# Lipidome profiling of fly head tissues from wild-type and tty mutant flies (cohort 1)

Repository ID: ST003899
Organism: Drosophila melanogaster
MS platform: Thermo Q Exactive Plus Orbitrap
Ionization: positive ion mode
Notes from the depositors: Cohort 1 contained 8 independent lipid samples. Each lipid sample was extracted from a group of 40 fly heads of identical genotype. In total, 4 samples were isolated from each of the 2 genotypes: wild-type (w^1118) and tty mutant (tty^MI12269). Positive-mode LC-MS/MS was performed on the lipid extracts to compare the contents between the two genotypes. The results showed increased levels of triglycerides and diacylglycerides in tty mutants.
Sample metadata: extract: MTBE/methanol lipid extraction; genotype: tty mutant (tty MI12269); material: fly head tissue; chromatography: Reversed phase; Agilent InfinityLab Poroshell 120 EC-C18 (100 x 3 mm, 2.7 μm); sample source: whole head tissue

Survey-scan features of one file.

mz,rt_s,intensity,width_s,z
588.447,717,1.4e5,12,1
745.484,717,8.0e4,19,-
601.306,717,6.6e4,10,-
737.515,717,7.9e5,12,-
806.497,717,2.9e5,11,-
764.543,717,1.7e5,8,1
752.507,717,1.3e5,11,-
470.384,717,1.1e5,11,-
760.548,717,7.3e4,17,-
498.451,718,2.6e5,13,-
813.531,718,1.3e5,16,-
754.501,718,1.2e5,15,-
585.487,718,1.1e5,13,1
672.457,719,1.1e5,12,-
869.601,719,1.1e5,11,1
717.533,719,8.9e4,10,-
854.538,719,8.5e4,8,-
344.316,719,7.0e4,35,-
359.294,719,2.3e5,10,1
682.384,719,9.2e4,9,-
722.419,719,8.3e4,8,2
434.384,719,6.9e4,10,-
719.486,720,4.3e5,11,1
358.310,720,2.7e5,13,-
499.455,720,1.1e5,11,-
610.444,720,9.9e4,13,-
883.616,720,8.3e4,11,1
526.483,720,7.8e4,13,-
356.352,720,7.6e4,33,-
486.415,720,7.0e4,12,-
332.237,720,6.6e5,9,1
730.546,720,4.9e5,12,-
812.527,720,2.5e5,18,-
769.501,720,2.1e5,10,-
738.518,720,1.9e5,12,-
718.501,720,1.8e5,10,-
542.442,720,1.5e5,8,-
716.531,720,1.3e5,11,-
871.473,720,1.3e5,9,-
364.369,720,1.2e5,8,-
